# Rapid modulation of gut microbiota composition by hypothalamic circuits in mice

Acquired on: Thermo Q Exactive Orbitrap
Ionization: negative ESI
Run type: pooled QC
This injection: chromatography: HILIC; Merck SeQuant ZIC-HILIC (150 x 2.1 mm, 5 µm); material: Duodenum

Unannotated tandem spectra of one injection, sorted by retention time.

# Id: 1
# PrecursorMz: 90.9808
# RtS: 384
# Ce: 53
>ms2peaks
70.8531 ... 77%;
85.5356 ... 100%
END

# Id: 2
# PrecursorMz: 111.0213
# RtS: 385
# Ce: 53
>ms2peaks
111.0215 ... 100%
END

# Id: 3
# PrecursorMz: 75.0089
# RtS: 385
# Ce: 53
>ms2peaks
50.3086 ... 35%;
75.0091 ... 100%
END

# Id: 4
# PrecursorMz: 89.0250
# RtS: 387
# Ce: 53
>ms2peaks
60.0626 ... 3%;
61.9559 ... 3%;
64.0284 ... 4%;
67.0044 ... 3%;
70.0148 ... 3%;
89.0251 ... 100%
END

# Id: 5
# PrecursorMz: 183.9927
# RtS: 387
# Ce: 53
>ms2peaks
68.9958 ... 100%;
69.9992 ... 51%;
91.9894 ... 11%;
112.9873 ... 11%;
113.9905 ... 21%;
116.0133 ... 7%;
157.8488 ... 7%
END

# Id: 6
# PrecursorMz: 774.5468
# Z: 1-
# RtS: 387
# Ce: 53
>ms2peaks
76.9251 ... 6%;
78.9595 ... 100%;
91.9912 ... 9%;
115.1306 ... 6%;
127.8784 ... 6%;
160.1368 ... 6%;
238.9887 ... 8%;
297.2304 ... 8%;
339.2260 ... 6%;
668.4445 ... 8%;
774.5473 ... 33%
END

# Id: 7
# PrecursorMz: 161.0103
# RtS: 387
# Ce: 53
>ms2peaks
59.0139 ... 18%;
91.9873 ... 34%;
91.9934 ... 100%;
121.1467 ... 18%
END

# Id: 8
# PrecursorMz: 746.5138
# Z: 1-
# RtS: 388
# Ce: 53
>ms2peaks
78.9594 ... 100%;
91.9919 ... 44%;
108.8437 ... 7%;
150.0895 ... 7%;
213.0305 ... 7%;
253.9513 ... 8%;
364.2983 ... 7%;
390.8427 ... 7%;
746.5197 ... 29%
END

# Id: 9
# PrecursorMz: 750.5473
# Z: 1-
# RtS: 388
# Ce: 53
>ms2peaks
55.9240 ... 8%;
78.9594 ... 100%;
84.9643 ... 12%;
91.9871 ... 16%;
91.9934 ... 60%;
196.1614 ... 11%;
386.0707 ... 12%;
750.5474 ... 21%
END

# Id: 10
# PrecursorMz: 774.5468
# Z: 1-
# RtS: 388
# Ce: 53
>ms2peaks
78.9595 ... 100%;
91.9882 ... 39%;
91.9942 ... 32%;
131.8657 ... 19%;
180.9536 ... 15%;
218.8022 ... 15%;
410.4808 ... 16%
END

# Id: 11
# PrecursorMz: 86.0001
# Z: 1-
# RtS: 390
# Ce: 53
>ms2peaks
66.4532 ... 8%;
67.3325 ... 10%;
68.9338 ... 8%;
70.1306 ... 9%;
72.9276 ... 12%;
73.6204 ... 9%;
86.0002 ... 100%
END

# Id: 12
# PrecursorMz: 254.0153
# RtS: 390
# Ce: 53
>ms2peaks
50.1350 ... 4%;
58.2870 ... 5%;
61.9883 ... 100%;
67.6337 ... 4%;
91.9910 ... 15%;
171.8255 ... 5%
END

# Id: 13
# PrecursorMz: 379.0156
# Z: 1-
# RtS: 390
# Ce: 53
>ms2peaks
59.0138 ... 100%;
64.8615 ... 21%;
76.4517 ... 20%;
78.7269 ... 28%;
91.9883 ... 83%;
91.9945 ... 63%;
95.7809 ... 23%;
96.6227 ... 27%;
118.3073 ... 24%;
140.5537 ... 30%;
185.3876 ... 22%;
196.5233 ... 29%;
344.4967 ... 26%
END

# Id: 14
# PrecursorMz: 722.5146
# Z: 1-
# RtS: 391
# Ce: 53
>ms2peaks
78.9594 ... 100%;
97.0751 ... 7%;
104.9686 ... 7%;
180.9869 ... 8%;
543.8112 ... 9%;
722.5172 ... 43%
END

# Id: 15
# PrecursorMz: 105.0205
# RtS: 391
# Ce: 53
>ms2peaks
59.0137 ... 35%;
64.9905 ... 23%;
72.9934 ... 36%;
75.0088 ... 29%;
91.9894 ... 34%;
105.0207 ... 100%
END

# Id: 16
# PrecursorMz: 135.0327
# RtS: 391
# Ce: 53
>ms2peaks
65.9729 ... 16%;
91.9890 ... 100%;
92.0263 ... 71%;
135.0329 ... 57%
END

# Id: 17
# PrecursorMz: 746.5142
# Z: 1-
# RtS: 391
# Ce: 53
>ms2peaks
78.9594 ... 100%;
91.9894 ... 26%;
209.1590 ... 13%;
385.1496 ... 14%;
500.6096 ... 13%;
507.8261 ... 14%;
713.5320 ... 16%
END

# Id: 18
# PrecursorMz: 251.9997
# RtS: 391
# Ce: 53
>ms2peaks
53.2746 ... 20%;
56.3995 ... 17%;
59.0139 ... 37%;
71.6832 ... 20%;
72.4581 ... 23%;
89.7101 ... 25%;
91.9923 ... 100%;
110.1578 ... 21%;
233.3490 ... 24%;
242.6819 ... 22%
END

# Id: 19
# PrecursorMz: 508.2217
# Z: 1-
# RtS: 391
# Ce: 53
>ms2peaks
79.9578 ... 100%;
91.9892 ... 30%;
93.9742 ... 9%;
106.9828 ... 10%;
260.7618 ... 8%;
328.1603 ... 18%;
330.1769 ... 10%;
508.2225 ... 17%
END

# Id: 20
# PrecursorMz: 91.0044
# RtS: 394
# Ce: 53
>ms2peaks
64.1110 ... 73%;
68.6414 ... 84%;
71.7261 ... 100%;
72.0459 ... 90%;
73.2659 ... 92%
END

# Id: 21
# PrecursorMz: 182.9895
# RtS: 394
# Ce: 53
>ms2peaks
68.9958 ... 100%;
112.9871 ... 25%
END

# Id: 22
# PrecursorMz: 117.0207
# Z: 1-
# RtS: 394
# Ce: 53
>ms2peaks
73.0299 ... 94%;
76.0968 ... 27%;
91.9876 ... 68%;
91.9940 ... 100%
END

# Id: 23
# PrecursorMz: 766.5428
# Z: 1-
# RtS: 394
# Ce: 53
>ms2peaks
53.9531 ... 7%;
60.0118 ... 8%;
78.9594 ... 100%;
91.9928 ... 51%;
269.9205 ... 9%;
312.7767 ... 9%;
343.3289 ... 9%;
529.5882 ... 8%;
537.8969 ... 10%;
544.5929 ... 9%;
627.1937 ... 10%
END

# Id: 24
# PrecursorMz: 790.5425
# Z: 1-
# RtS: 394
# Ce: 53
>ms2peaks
68.0715 ... 13%;
78.9594 ... 100%;
327.2432 ... 14%;
452.4303 ... 17%;
780.3093 ... 17%;
790.5439 ... 47%
END

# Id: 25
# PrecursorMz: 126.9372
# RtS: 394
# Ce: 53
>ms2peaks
64.8889 ... 13%;
75.9235 ... 13%;
82.9467 ... 37%;
87.0128 ... 14%;
91.9916 ... 100%;
93.1250 ... 15%
END

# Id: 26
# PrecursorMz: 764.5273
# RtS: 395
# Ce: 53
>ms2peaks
65.9972 ... 15%;
78.9593 ... 100%;
91.9883 ... 68%;
91.9946 ... 39%;
197.0506 ... 19%;
421.0208 ... 18%;
764.5240 ... 28%
END

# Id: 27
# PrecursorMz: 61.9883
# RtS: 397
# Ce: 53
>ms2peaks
61.9883 ... 100%
END

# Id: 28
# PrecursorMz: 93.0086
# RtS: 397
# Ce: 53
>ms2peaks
65.0146 ... 52%;
69.0154 ... 33%;
78.0253 ... 33%;
88.0768 ... 38%;
93.0105 ... 100%
END

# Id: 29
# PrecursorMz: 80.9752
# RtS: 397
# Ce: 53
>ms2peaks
56.7714 ... 95%;
64.1471 ... 100%
END

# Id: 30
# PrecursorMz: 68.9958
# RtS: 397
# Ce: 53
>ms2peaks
56.8418 ... 75%;
58.0716 ... 77%;
59.2355 ... 100%;
62.6369 ... 71%
END

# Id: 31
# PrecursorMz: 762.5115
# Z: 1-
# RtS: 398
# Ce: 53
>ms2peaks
78.9596 ... 100%;
91.9905 ... 87%;
165.9800 ... 24%;
246.1722 ... 20%;
314.0855 ... 21%;
341.3652 ... 21%;
393.2570 ... 21%;
417.5137 ... 24%;
515.3603 ... 23%;
762.5047 ... 36%
END

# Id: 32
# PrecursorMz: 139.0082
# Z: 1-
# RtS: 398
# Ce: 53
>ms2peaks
52.1832 ... 14%;
79.8825 ... 17%;
80.9658 ... 100%;
91.9906 ... 17%
END

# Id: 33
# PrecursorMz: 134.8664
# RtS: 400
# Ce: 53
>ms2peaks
52.9586 ... 10%;
65.0145 ... 13%;
66.0100 ... 12%;
92.0262 ... 43%;
97.0932 ... 12%;
127.0662 ... 11%;
134.8671 ... 100%
END

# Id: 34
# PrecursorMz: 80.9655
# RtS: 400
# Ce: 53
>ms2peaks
56.9453 ... 16%;
74.3859 ... 16%;
77.2959 ... 17%;
80.9656 ... 100%
END

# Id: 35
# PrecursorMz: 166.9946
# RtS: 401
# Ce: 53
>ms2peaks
55.1993 ... 37%;
65.5133 ... 44%;
68.9958 ... 100%;
71.0747 ... 42%;
74.2009 ... 41%;
84.2234 ... 40%;
132.4849 ... 45%;
139.2193 ... 42%;
150.9106 ... 46%
END

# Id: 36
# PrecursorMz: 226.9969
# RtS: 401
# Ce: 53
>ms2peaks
51.3582 ... 62%;
61.1057 ... 86%;
64.5705 ... 81%;
87.4355 ... 74%;
90.5957 ... 77%;
95.5022 ... 74%;
96.9204 ... 88%;
111.2677 ... 87%;
195.6308 ... 85%;
218.2510 ... 100%
END

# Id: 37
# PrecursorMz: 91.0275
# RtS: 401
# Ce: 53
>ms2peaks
50.0757 ... 96%;
51.7570 ... 100%;
52.6752 ... 76%;
59.3623 ... 91%;
61.8014 ... 99%;
70.7475 ... 89%
END

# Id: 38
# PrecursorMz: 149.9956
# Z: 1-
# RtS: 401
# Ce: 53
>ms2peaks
52.8239 ... 66%;
53.6916 ... 87%;
60.3079 ... 85%;
91.3520 ... 100%;
91.9921 ... 96%;
104.5176 ... 82%;
119.4311 ... 82%
END

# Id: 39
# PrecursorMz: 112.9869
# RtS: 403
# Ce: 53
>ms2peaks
60.8942 ... 1%;
63.0086 ... 1%;
68.9959 ... 100%;
95.8866 ... 1%;
107.1311 ... 1%;
112.9869 ... 2%
END

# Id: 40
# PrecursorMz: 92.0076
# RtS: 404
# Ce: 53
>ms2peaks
50.8319 ... 84%;
85.2057 ... 100%
END

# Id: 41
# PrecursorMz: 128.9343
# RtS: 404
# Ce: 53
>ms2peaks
59.5118 ... 62%;
64.1604 ... 66%;
65.1355 ... 58%;
73.0555 ... 60%;
84.9437 ... 100%;
98.2397 ... 66%
END

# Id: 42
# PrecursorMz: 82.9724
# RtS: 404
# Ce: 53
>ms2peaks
59.0615 ... 67%;
68.8633 ... 68%;
70.6227 ... 100%
END

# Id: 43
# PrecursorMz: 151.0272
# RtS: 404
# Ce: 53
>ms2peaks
52.3199 ... 21%;
55.8792 ... 20%;
63.9989 ... 20%;
67.3333 ... 23%;
74.5524 ... 22%;
90.6716 ... 21%;
91.9920 ... 100%;
93.3089 ... 24%;
101.6184 ... 24%;
151.0272 ... 29%
END

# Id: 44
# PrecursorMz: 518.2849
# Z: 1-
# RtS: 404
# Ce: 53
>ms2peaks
74.8981 ... 7%;
79.9579 ... 22%;
81.9538 ... 74%;
83.9582 ... 8%;
91.9905 ... 37%;
123.9197 ... 7%;
153.8135 ... 7%;
172.0910 ... 8%;
311.8917 ... 9%;
332.0926 ... 8%;
518.2888 ... 100%
END

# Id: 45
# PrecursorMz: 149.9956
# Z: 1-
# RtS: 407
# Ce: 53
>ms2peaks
73.5386 ... 100%;
75.1847 ... 80%;
102.2943 ... 96%;
106.5288 ... 91%;
107.3574 ... 90%;
132.7835 ... 92%;
132.7940 ... 85%;
137.0088 ... 95%;
144.7949 ... 87%;
149.9951 ... 99%
END

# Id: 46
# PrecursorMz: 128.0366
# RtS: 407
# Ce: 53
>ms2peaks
50.2495 ... 9%;
50.6443 ... 11%;
51.3519 ... 9%;
54.7600 ... 10%;
70.5238 ... 12%;
90.8070 ... 13%;
91.9934 ... 65%;
106.2334 ... 15%;
128.0368 ... 100%
END

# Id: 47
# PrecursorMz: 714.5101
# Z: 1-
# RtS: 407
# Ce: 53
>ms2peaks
78.9594 ... 100%;
91.9902 ... 22%;
156.9336 ... 18%;
204.2523 ... 17%;
286.0759 ... 17%;
289.2971 ... 18%;
312.8958 ... 17%;
314.9536 ... 16%;
375.8324 ... 18%;
465.3360 ... 17%;
466.1467 ... 18%;
550.2877 ... 21%;
629.7417 ... 20%;
647.6168 ... 17%
END

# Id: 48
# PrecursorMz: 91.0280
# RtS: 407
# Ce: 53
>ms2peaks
54.7374 ... 92%;
65.7962 ... 82%;
79.0817 ... 100%;
79.0973 ... 93%
END

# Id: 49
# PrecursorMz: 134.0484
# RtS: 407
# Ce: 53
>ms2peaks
56.0139 ... 55%;
84.0713 ... 66%;
91.9933 ... 100%;
96.8585 ... 69%;
134.0495 ... 97%
END

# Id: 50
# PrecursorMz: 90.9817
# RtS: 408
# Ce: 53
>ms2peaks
52.0354 ... 98%;
70.6000 ... 100%;
78.1263 ... 83%
END

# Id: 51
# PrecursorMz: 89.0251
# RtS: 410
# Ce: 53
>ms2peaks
50.1101 ... 4%;
51.5508 ... 3%;
70.0567 ... 5%;
77.6416 ... 5%;
89.0251 ... 100%
END

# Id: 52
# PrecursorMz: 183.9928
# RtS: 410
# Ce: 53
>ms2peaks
68.9958 ... 100%;
69.9992 ... 56%;
91.9882 ... 11%;
91.9935 ... 16%;
112.9878 ... 10%;
113.9907 ... 24%;
171.0253 ... 9%
END

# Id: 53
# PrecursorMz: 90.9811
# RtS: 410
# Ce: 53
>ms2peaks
52.8556 ... 72%;
57.0852 ... 68%;
62.5515 ... 76%;
69.0025 ... 84%;
69.3763 ... 100%;
80.7946 ... 88%
END

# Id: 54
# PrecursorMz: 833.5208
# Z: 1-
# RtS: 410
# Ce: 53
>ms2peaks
78.9594 ... 100%;
85.9457 ... 10%;
91.9920 ... 43%;
96.9708 ... 9%;
238.7526 ... 10%;
283.9946 ... 10%;
348.9204 ... 11%;
369.7148 ... 11%;
374.7616 ... 11%;
430.9348 ... 11%;
530.8336 ... 12%;
720.9375 ... 12%;
731.3375 ... 11%;
833.5161 ... 13%
END

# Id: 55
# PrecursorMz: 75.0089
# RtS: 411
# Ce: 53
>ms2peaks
52.9504 ... 34%;
53.4459 ... 37%;
54.8369 ... 35%;
68.3753 ... 40%;
75.0090 ... 100%
END

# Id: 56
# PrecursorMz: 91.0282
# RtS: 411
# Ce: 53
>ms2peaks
60.1602 ... 90%;
78.8147 ... 97%;
84.6882 ... 100%
END

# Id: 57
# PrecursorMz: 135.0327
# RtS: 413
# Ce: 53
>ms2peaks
59.9172 ... 15%;
65.0146 ... 36%;
92.0262 ... 100%;
135.0327 ... 43%
END

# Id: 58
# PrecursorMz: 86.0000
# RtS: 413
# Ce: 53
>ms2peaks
51.1677 ... 16%;
51.1869 ... 14%;
51.6996 ... 17%;
53.3604 ... 14%;
54.3303 ... 16%;
60.4327 ... 16%;
78.4832 ... 16%;
86.0003 ... 100%
END

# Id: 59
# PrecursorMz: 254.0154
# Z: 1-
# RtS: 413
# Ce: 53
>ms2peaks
61.9883 ... 100%;
91.9886 ... 5%;
91.9940 ... 5%;
130.9822 ... 3%;
175.9455 ... 3%;
179.1763 ... 3%;
196.0358 ... 2%
END

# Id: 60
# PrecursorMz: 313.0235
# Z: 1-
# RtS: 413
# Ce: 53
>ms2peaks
80.9658 ... 100%;
82.0030 ... 18%;
91.9925 ... 36%;
146.9628 ... 19%;
264.1178 ... 18%
END

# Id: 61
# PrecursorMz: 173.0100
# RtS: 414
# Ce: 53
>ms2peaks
86.0825 ... 23%;
91.9876 ... 64%;
91.9940 ... 100%;
116.9101 ... 24%;
157.9483 ... 24%
END

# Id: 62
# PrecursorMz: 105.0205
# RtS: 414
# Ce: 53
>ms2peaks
72.9935 ... 64%;
105.0206 ... 100%
END

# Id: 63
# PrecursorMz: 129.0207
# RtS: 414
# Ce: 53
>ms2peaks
53.7235 ... 45%;
54.6322 ... 45%;
65.4394 ... 76%;
67.6692 ... 51%;
79.1826 ... 54%;
84.9438 ... 100%;
85.1380 ... 51%;
91.9883 ... 59%;
91.9932 ... 91%;
105.7898 ... 49%
END

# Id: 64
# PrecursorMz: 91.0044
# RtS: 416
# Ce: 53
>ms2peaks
50.7583 ... 94%;
56.9778 ... 100%
END

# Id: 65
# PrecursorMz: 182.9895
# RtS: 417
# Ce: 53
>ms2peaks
68.9959 ... 100%;
112.9871 ... 25%
END

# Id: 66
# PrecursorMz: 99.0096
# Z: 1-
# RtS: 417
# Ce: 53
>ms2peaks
53.2879 ... 30%;
60.4638 ... 29%;
65.4453 ... 32%;
71.0140 ... 100%;
78.4937 ... 30%;
78.7053 ... 32%;
91.9876 ... 53%;
91.9929 ... 84%
END

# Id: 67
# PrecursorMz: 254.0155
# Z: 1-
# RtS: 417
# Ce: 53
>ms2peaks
52.9154 ... 3%;
60.0201 ... 3%;
61.9884 ... 100%;
62.9854 ... 6%;
91.9922 ... 6%;
125.8468 ... 3%;
168.9203 ... 4%;
206.8709 ... 4%
END

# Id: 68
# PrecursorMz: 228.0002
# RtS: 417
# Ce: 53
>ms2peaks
79.9578 ... 93%;
88.0125 ... 83%;
91.9892 ... 90%;
91.9940 ... 100%;
128.8829 ... 78%;
139.1563 ... 80%
END

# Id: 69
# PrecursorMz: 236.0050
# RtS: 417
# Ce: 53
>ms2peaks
50.1071 ... 6%;
51.4976 ... 5%;
61.9884 ... 100%;
83.7064 ... 5%;
83.7572 ... 6%;
85.5929 ... 6%;
91.4218 ... 6%;
91.9926 ... 11%;
103.4611 ... 5%;
158.1706 ... 8%;
172.4081 ... 6%
END

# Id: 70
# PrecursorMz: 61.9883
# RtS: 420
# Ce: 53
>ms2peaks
61.9883 ... 100%
END

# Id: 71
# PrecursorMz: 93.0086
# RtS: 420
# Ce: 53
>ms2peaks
65.0146 ... 52%;
79.8742 ... 21%;
93.0104 ... 100%
END

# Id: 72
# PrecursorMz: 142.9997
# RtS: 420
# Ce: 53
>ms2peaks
63.7657 ... 79%;
77.1888 ... 74%;
78.2416 ... 76%;
110.2984 ... 83%;
116.0006 ... 100%
END

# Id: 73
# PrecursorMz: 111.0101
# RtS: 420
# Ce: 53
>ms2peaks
61.6793 ... 31%;
74.8686 ... 30%;
79.9539 ... 32%;
81.7003 ... 35%;
83.0144 ... 100%;
91.9924 ... 59%
END

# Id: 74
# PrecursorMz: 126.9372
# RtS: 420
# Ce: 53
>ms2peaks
82.9466 ... 100%;
91.9896 ... 16%
END

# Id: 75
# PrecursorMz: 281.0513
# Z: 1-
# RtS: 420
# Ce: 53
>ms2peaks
83.9055 ... 73%;
91.9899 ... 100%;
143.8148 ... 79%;
198.7801 ... 75%;
208.0808 ... 82%
END

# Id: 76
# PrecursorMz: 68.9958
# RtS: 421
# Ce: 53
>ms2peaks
53.8121 ... 88%;
66.4588 ... 100%
END

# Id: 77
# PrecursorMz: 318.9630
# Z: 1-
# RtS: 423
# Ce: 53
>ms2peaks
51.0737 ... 10%;
82.9467 ... 100%;
91.9888 ... 14%;
126.9370 ... 22%;
164.8493 ... 12%;
178.2120 ... 12%;
310.8007 ... 13%
END

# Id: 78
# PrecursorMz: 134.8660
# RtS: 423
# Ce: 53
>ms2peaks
65.0147 ... 10%;
66.0100 ... 6%;
73.9281 ... 6%;
89.0249 ... 8%;
91.9879 ... 6%;
91.9931 ... 6%;
92.0264 ... 24%;
98.0184 ... 6%;
134.8667 ... 100%
END

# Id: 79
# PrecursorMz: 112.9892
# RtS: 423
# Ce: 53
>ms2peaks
68.9959 ... 100%;
112.9870 ... 4%
END

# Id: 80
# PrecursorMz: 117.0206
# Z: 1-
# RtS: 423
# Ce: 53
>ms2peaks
57.9241 ... 12%;
59.0138 ... 23%;
73.0296 ... 100%;
89.0985 ... 13%;
117.0209 ... 32%
END

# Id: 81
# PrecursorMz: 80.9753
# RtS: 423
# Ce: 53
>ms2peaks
51.0319 ... 78%;
52.9947 ... 77%;
54.4834 ... 88%;
59.1423 ... 100%
END

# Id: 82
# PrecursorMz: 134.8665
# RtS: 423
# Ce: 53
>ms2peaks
65.0148 ... 11%;
89.0255 ... 9%;
91.9892 ... 8%;
91.9938 ... 7%;
92.0263 ... 32%;
134.8669 ... 100%
END

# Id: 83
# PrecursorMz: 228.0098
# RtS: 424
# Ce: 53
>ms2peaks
72.0175 ... 23%;
73.9323 ... 18%;
79.9575 ... 100%;
91.9892 ... 23%;
113.9925 ... 54%;
195.0715 ... 22%
END

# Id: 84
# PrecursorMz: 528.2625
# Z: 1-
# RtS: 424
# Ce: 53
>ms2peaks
79.9577 ... 100%;
80.9657 ... 15%;
90.9786 ... 4%;
91.9872 ... 8%;
91.9934 ... 16%;
124.0084 ... 7%;
310.3867 ... 4%;
528.2644 ... 67%
END

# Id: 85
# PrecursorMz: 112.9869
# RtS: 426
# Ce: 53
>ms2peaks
68.9958 ... 100%;
91.9908 ... 4%;
112.9870 ... 4%
END

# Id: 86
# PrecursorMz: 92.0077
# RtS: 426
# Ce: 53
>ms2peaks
69.9525 ... 88%;
87.0856 ... 100%
END

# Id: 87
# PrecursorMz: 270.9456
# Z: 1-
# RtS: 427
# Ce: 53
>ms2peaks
78.9193 ... 100%;
91.9914 ... 2%
END

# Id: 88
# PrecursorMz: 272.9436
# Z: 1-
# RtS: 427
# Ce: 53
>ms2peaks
68.9958 ... 1%;
78.9192 ... 2%;
80.9173 ... 100%
END

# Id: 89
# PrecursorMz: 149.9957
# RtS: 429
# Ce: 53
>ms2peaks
85.9237 ... 32%;
91.9902 ... 42%;
101.8675 ... 35%;
149.9958 ... 100%
END

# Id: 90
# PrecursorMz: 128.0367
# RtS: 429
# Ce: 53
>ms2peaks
52.9300 ... 8%;
60.9932 ... 9%;
85.0904 ... 9%;
85.9881 ... 11%;
91.9902 ... 52%;
128.0367 ... 100%
END

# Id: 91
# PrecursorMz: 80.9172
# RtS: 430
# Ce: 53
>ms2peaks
80.9174 ... 100%
END
